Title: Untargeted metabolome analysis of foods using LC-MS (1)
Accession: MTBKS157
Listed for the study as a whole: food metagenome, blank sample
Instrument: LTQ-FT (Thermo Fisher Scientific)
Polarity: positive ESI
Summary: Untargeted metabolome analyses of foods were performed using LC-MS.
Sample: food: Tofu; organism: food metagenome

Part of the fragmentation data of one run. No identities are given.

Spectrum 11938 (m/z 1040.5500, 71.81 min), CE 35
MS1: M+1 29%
670.853 999
838.334 950
1004.642 972

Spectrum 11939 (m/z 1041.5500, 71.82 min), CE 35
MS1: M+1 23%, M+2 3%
729.744 251
731.453 652
889.187 999
965.851 563
1007.615 394

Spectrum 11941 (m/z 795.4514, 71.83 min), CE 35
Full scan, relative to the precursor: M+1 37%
381.336 56
403.461 30
409.141 24
421.378 294
439.253 783
456.827 21
579.379 80
597.281 999
614.450 34
615.177 208
633.001 25

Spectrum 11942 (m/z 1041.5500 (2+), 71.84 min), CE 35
1913.250 388
1925.237 204
1936.218 118
1940.646 127
1942.058 181
1945.517 357
1954.008 203
1966.444 209
1977.881 217
1979.628 76
1986.498 125
1989.641 155
1997.353 106
1998.434 999

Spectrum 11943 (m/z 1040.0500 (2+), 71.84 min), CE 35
1822.057 115
1856.153 136
1929.786 173
1951.202 332
1959.832 185
1961.176 387
1970.610 255
1971.993 999
1973.086 388
1974.860 418
1976.110 218
1987.751 218
1992.185 215
1998.286 309

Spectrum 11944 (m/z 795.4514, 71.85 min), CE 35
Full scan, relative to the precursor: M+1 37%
245.227 55
283.128 55
313.296 40
403.191 88
421.307 81
422.435 412
439.394 486
440.358 862
561.042 70
580.603 176
597.353 251
598.135 999
615.112 202
616.263 112

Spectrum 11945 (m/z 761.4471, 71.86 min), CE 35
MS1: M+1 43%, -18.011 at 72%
559.576 310
623.372 999
743.568 945

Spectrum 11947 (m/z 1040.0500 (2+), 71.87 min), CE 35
335.739 28
1810.862 24
1902.923 72
1908.435 250
1931.069 299
1940.459 198
1945.506 32
1967.895 149
1971.910 28
1979.024 315
1981.670 96
1988.199 999

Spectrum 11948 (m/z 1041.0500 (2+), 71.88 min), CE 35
713.762 56
908.034 54
1895.455 59
1901.006 52
1916.025 90
1924.786 80
1934.426 217
1965.028 188
1967.215 144
1969.981 999
1979.739 105
1981.230 112
1987.723 92
1998.588 129

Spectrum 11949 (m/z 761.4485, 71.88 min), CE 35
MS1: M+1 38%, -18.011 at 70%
401.759 358
425.945 999
586.427 583
660.456 261
704.411 308

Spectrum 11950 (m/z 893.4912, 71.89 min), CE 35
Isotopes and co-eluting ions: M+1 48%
476.354 629
626.911 500
857.650 999

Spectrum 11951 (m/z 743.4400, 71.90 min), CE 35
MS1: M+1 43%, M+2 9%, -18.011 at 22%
405.171 152
419.467 25
423.400 263
548.987 139
558.133 58
566.699 41
581.501 256
599.283 999
600.058 69
617.558 42
725.346 205

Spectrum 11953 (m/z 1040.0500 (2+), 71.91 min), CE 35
1795.854 199
1824.240 296
1842.815 461
1852.739 405
1859.464 205
1908.478 766
1924.864 931
1946.485 216
1948.373 721
1955.201 278
1966.500 999
1967.927 343
1968.597 265
1999.424 196

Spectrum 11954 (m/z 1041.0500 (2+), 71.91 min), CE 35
908.190 138
1813.826 130
1842.625 510
1867.096 596
1938.156 156
1942.333 413
1960.485 165
1963.906 555
1966.613 223
1968.235 155
1971.770 201
1973.946 806
1989.916 877
1998.861 999

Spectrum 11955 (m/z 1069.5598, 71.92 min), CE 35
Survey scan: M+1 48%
563.471 270
996.450 952
1005.648 999
1013.656 416
1051.796 366

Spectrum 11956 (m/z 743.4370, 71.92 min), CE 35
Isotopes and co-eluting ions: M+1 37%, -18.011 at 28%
567.663 122
581.581 277
599.199 999
710.742 214

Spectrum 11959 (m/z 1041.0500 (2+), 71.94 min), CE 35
907.983 137
1919.531 140
1930.485 91
1944.151 94
1945.188 770
1946.728 83
1949.060 190
1966.148 172
1967.336 999
1974.122 86
1974.865 439
1976.532 131
1979.414 314
1990.221 517

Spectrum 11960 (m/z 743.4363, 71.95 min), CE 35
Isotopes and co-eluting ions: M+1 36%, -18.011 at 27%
581.188 851
599.544 999
621.489 132
653.550 511
725.383 278

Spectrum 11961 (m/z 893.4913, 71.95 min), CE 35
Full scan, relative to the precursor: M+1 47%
423.424 999
585.274 509
599.175 515
617.499 731
674.968 305
881.760 341

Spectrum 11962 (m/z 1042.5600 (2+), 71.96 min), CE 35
1782.339 20
1850.710 45
1918.366 54
1925.443 54
1928.458 67
1933.948 21
1948.644 56
1953.631 35
1955.641 469
1965.762 999
1972.355 75
1991.005 155
1994.830 59
1999.679 107

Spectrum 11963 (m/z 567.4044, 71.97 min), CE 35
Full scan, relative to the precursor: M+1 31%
189.217 36
203.047 31
217.065 40
269.171 31
289.045 33
413.668 27
423.378 999
467.386 26
475.683 30
537.027 70
544.729 38
546.609 40
549.288 294
558.236 50

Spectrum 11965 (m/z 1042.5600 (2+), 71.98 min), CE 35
1853.881 51
1863.066 67
1899.204 46
1920.219 50
1930.969 63
1946.325 42
1952.503 158
1955.574 163
1970.405 239
1980.989 155
1982.443 155
1991.881 999
1992.749 122
1994.740 93

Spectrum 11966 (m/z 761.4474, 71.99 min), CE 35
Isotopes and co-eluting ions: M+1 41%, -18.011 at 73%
556.044 74
604.547 88
671.528 44
708.247 87
744.653 999

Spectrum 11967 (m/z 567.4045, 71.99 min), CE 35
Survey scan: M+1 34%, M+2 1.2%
173.106 35
219.209 35
233.295 152
235.131 43
324.817 44
363.142 72
423.489 999
433.192 63
451.554 45
481.513 66
531.190 96
537.202 81
548.634 83
549.406 184

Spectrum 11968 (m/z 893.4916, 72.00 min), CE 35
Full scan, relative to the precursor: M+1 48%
277.007 173
424.353 119
489.142 112
575.930 661
581.316 267
582.494 229
600.332 261
617.882 384
618.608 127
685.089 389
726.102 270
767.914 192
858.308 999
876.577 216

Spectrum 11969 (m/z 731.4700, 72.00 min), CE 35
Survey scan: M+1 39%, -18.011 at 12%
365.048 544
423.388 616
567.219 999
582.660 208
585.420 222
713.296 987

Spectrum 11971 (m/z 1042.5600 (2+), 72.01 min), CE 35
1850.738 93
1920.492 169
1940.764 293
1944.654 107
1945.486 75
1953.031 301
1967.178 78
1968.100 141
1974.604 999
1978.431 331
1982.226 123
1990.431 851
1994.422 332
1998.121 358

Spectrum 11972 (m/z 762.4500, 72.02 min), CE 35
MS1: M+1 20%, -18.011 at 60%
285.269 120
362.306 70
408.730 79
508.396 220
604.217 428
604.866 166
615.620 62
621.203 167
626.681 149
726.489 999
744.363 323

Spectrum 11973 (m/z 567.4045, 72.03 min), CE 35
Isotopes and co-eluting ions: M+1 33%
205.216 328
233.237 300
267.052 173
269.278 705
329.360 273
451.799 256
469.103 327
507.489 169
549.476 999

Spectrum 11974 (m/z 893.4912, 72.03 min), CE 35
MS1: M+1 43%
278.281 252
424.223 316
506.732 223
567.291 76
582.530 333
583.812 176
585.466 213
726.147 158
745.305 232
775.517 85
832.852 122
858.618 130
875.429 121
876.539 999

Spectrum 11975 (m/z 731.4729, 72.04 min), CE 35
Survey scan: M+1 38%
423.563 999
441.374 228
533.237 149
567.198 331

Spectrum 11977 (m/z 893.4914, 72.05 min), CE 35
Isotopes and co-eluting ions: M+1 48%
270.193 896
331.108 532
349.902 235
423.290 187
568.058 249
600.268 154
618.150 401
685.307 290
690.220 905
761.983 296
835.754 309
858.278 208
875.798 999
877.582 388

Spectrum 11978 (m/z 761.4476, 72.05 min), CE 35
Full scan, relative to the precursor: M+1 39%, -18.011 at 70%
423.478 54
604.452 999
615.583 66
645.723 139
649.298 227
656.480 156
708.437 131
718.560 152
726.664 102
744.512 625
745.559 86

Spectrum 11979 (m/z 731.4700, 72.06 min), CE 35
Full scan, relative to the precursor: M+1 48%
448.363 737
511.187 865
665.536 999
671.378 870

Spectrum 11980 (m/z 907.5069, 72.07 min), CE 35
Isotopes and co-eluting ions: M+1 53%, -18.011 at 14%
356.123 125
405.351 350
423.084 408
423.696 96
441.445 268
450.517 184
549.227 307
566.584 190
585.247 999
725.329 577
731.377 161
760.299 176
824.149 266
889.572 256

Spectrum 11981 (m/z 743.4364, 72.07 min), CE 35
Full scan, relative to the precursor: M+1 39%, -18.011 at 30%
216.180 527
424.706 448
568.538 999
598.775 293
599.392 996
600.668 737

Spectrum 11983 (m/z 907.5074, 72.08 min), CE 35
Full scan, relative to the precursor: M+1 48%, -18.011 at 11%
393.256 200
441.340 999
533.138 311
567.251 298
584.455 362
599.245 367
761.422 360
871.183 568
889.874 495

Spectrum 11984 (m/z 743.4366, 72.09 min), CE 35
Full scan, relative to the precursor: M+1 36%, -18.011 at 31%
255.304 38
266.906 47
296.299 45
406.420 171
408.380 162
424.167 84
436.074 50
460.426 61
581.220 58
582.636 224
599.502 519
600.395 904
656.292 61
726.227 999

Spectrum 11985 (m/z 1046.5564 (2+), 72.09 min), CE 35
1817.612 56
1853.096 48
1896.177 857
1913.368 57
1922.808 79
1963.235 31
1967.288 39
1978.488 39
1979.952 35
1987.821 54
1991.457 999
1992.220 62
1996.422 85
1997.106 93

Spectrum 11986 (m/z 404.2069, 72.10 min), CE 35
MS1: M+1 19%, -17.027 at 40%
197.988 21
337.329 24
360.923 28
369.192 32
387.125 999

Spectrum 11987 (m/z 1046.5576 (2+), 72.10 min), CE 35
1861.819 67
1872.203 74
1877.941 59
1900.999 65
1906.355 130
1933.608 999
1939.243 287
1957.886 128
1968.772 586
1978.490 645
1981.046 60
1987.129 68
1992.987 130
1997.209 225

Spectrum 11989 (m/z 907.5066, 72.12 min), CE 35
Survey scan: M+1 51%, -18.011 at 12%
423.299 546
441.424 667
567.028 999
581.328 386
585.147 200
599.420 430
630.575 213
694.964 117
731.128 123
742.893 356
769.344 170
822.583 366
828.808 112
877.416 231

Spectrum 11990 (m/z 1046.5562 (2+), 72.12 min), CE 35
1909.658 240
1923.441 490
1926.216 101
1927.560 115
1928.880 225
1942.451 120
1950.694 385
1952.207 112
1973.790 999
1974.787 278
1977.593 137
1985.496 282
1988.169 98
1992.663 410

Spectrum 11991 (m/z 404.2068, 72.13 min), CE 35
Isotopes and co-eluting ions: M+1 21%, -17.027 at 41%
210.809 26
254.766 26
281.133 27
348.244 54
355.369 51
369.125 88
375.390 37
387.148 999

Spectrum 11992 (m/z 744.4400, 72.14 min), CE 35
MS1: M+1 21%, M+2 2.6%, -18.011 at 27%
190.209 999
236.495 351
410.365 750
600.484 963

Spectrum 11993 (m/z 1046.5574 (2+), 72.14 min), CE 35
1909.899 147
1914.965 85
1926.282 70
1936.289 641
1954.715 78
1959.289 189
1961.089 69
1972.828 110
1973.851 124
1980.541 95
1982.655 479
1986.094 96
1989.880 999
1998.810 56

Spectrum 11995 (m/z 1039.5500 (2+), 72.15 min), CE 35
1831.642 357
1850.806 465
1852.069 343
1892.923 394
1908.298 166
1935.660 206
1954.776 838
1965.112 306
1966.667 681
1986.200 999
1989.740 325
1993.564 281
1994.283 212
1997.158 485

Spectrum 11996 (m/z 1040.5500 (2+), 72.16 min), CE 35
1851.819 67
1935.601 400
1938.054 231
1942.579 62
1943.435 59
1958.692 91
1972.554 72
1979.592 435
1985.731 231
1987.932 64
1991.700 999
1993.402 67
1994.651 140
1998.978 92

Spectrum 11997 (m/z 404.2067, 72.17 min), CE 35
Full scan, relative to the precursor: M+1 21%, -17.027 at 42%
355.207 33
386.426 86
387.125 999

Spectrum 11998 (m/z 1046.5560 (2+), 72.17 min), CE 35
1848.155 141
1900.071 115
1921.950 109
1923.993 99
1930.933 74
1940.337 168
1950.012 53
1951.552 779
1954.567 61
1960.218 890
1982.117 107
1984.261 107
1991.526 239
1996.214 999

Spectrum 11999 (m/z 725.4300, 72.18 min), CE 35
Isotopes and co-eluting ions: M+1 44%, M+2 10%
365.228 33
405.375 43
415.655 20
457.422 26
581.482 999
651.342 41
707.433 23

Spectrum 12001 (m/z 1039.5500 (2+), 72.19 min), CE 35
1855.010 133
1903.231 112
1915.652 168
1919.600 113
1933.457 248
1936.293 102
1937.398 481
1946.341 745
1954.492 403
1982.772 643
1986.952 205
1996.902 690
1998.767 999
1999.748 124

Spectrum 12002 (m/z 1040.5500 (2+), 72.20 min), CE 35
1712.328 69
1874.436 999
1916.617 105
1927.833 112
1933.564 245
1934.863 92
1936.409 173
1937.104 159
1945.778 228
1972.367 675
1980.588 217
1993.766 121
1997.953 284
1998.959 429

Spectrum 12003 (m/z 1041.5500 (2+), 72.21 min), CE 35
1891.187 89
1901.139 631
1903.323 82
1918.315 77
1933.971 103
1947.988 175
1949.080 136
1950.355 999
1954.828 165
1972.607 205
1987.040 393
1989.298 203
1996.099 101
1997.422 114

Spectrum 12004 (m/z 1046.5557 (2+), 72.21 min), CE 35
1832.177 23
1893.093 999
1913.624 74
1965.980 22
1967.628 264
1970.699 45
1971.666 158
1984.676 108
1989.271 65
1990.254 49
1998.206 20
1999.127 73

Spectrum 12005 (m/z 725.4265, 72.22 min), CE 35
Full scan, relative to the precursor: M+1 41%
337.065 28
581.404 999
609.633 20
651.232 33

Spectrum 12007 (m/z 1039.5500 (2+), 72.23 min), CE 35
1923.871 85
1941.270 82
1942.417 140
1953.818 999
1955.442 51
1958.565 76
1959.633 48
1963.345 40
1970.777 388
1985.466 84
1986.521 36
1990.317 50
1991.682 513
1993.710 839

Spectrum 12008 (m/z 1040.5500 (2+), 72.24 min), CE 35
1849.201 552
1908.757 155
1917.653 455
1920.495 244
1931.039 411
1933.605 813
1950.356 809
1962.809 462
1969.978 634
1982.221 520
1986.204 232
1988.718 263
1996.786 575
1998.980 999

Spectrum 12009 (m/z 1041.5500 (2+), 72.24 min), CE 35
1841.939 325
1870.441 150
1877.289 335
1887.203 232
1900.492 165
1927.816 525
1933.311 267
1945.802 168
1948.943 326
1952.570 178
1967.742 619
1977.154 999
1993.923 526
1994.652 339

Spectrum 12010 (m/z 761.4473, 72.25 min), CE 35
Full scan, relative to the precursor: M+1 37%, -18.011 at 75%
363.805 343
727.008 999
743.471 644

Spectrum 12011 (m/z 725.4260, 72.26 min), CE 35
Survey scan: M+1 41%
217.249 39
363.283 45
365.415 49
387.326 35
388.910 38
419.735 35
545.441 83
581.435 999
599.447 23
651.003 27

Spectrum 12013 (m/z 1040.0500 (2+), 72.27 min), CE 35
1770.974 114
1860.694 483
1877.486 120
1913.166 180
1928.894 266
1931.152 397
1940.761 122
1943.947 143
1945.376 999
1953.547 292
1970.107 163
1987.278 402
1988.388 468
1998.004 724

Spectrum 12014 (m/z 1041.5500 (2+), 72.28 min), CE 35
1748.435 76
1859.725 367
1863.246 131
1903.672 76
1905.201 999
1924.293 91
1929.733 87
1937.305 766
1973.008 135
1976.041 521
1983.522 243
1986.046 583
1994.792 59
1996.984 77

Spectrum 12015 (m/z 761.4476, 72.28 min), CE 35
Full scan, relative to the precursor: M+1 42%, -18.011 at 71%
261.648 60
449.579 134
736.781 999

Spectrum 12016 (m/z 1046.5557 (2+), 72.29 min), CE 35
1878.431 86
1901.726 440
1903.160 273
1930.693 512
1940.761 999
1947.050 323
1951.362 120
1954.661 85
1955.435 195
1958.043 172
1966.698 330
1969.076 132
1976.282 696
1996.866 175

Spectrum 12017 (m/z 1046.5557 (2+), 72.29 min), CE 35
1903.902 50
1917.419 69
1918.104 134
1922.395 67
1936.246 547
1945.361 96
1952.844 949
1958.897 59
1966.721 70
1982.941 383
1986.948 90
1988.977 999
1990.186 91
1996.561 270

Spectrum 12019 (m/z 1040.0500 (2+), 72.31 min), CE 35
1795.308 621
1934.391 333
1945.338 361
1951.518 768
1953.439 939
1954.752 279
1957.098 836
1971.536 979
1977.567 953
1979.081 542
1989.049 489
1997.035 999
1998.494 466
1999.891 299

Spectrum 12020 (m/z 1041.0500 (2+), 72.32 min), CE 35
908.179 131
1731.188 170
1798.146 106
1819.770 131
1877.014 123
1920.811 118
1933.416 225
1962.253 175
1978.333 258
1985.918 735
1986.918 502
1987.999 187
1988.840 127
1996.257 999

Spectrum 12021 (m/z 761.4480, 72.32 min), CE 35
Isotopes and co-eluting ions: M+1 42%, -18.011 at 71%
625.198 999
641.535 437
743.937 595

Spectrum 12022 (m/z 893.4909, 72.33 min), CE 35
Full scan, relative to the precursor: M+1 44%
676.630 981
817.163 999

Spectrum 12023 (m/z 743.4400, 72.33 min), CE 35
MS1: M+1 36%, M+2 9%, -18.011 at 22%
294.093 56
331.676 38
371.205 24
377.330 25
403.471 77
405.328 235
407.143 62
423.415 211
485.307 24
567.414 158
581.261 116
599.314 999
725.280 163

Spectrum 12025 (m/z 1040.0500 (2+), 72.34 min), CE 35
1907.416 112
1913.782 103
1929.352 120
1930.508 830
1957.869 227
1959.904 211
1960.940 97
1973.753 90
1982.470 129
1984.377 46
1987.221 104
1990.273 151
1992.641 317
1999.049 999

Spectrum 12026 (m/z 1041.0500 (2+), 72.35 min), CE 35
1760.102 68
1882.563 42
1899.136 102
1916.225 110
1927.761 48
1929.832 44
1950.856 68
1966.528 726
1970.979 49
1979.513 999
1982.203 56
1985.924 43
1989.053 67
1996.165 164

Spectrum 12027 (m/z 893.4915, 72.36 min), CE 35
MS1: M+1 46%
458.888 731
819.928 999

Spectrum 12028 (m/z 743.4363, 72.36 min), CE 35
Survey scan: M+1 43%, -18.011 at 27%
286.023 73
351.425 84
405.498 588
407.149 202
423.387 167
551.433 51
581.043 112
591.442 199
599.255 999
671.398 206
726.471 260

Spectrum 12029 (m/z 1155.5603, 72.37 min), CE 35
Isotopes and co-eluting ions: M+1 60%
405.709 999
454.129 480
491.751 689

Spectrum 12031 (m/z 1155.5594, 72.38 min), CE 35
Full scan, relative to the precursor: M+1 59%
622.367 999
1058.644 778

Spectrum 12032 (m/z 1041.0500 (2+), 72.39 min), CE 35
1863.372 21
1911.527 40
1914.432 36
1936.635 40
1982.088 55
1986.722 88
1987.522 999
1990.862 37
1992.655 40
1995.545 83

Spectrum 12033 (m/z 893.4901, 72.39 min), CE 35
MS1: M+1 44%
278.213 449
507.866 537
650.128 226
856.693 999

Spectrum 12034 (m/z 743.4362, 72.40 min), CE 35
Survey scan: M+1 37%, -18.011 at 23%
243.278 45
365.371 81
391.374 27
405.370 290
423.174 94
533.550 49
549.183 117
551.148 59
564.445 27
567.289 20
581.219 189
599.338 999
725.158 218

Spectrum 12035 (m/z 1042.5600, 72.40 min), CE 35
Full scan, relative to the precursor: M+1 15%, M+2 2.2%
507.638 999

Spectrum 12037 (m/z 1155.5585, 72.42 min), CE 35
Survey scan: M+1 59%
668.970 708
697.662 240
890.594 280
953.396 999

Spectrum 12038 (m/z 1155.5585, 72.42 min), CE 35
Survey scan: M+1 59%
870.934 999
978.101 359

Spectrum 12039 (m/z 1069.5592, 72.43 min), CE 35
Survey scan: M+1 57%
466.143 772
617.589 999
630.355 338
954.493 214
1051.015 279

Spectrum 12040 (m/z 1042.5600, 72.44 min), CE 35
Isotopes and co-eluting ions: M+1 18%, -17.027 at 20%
335.542 613
705.411 866
980.475 999

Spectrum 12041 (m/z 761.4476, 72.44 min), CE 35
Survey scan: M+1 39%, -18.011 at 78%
282.078 156
308.907 344
452.469 999
613.154 219
643.820 463
665.693 198
668.603 389
673.609 244
743.963 312
744.715 164

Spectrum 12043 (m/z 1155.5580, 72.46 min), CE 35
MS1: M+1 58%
730.104 999
843.756 179

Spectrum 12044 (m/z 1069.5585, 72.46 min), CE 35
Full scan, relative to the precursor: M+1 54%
593.522 360
791.237 395
861.186 741
995.551 999
1050.818 571

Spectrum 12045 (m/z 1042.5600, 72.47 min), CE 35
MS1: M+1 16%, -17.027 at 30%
871.746 999

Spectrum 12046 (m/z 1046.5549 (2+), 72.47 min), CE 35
1918.702 680
1921.622 57
1925.151 221
1931.772 388
1948.998 992
1951.928 64
1967.469 999
1974.742 814
1976.275 52
1984.299 266
1985.373 760
1988.137 523
1994.453 553
1997.290 49

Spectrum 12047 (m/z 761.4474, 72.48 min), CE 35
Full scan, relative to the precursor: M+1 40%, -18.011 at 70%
389.799 308
706.995 999
718.483 399
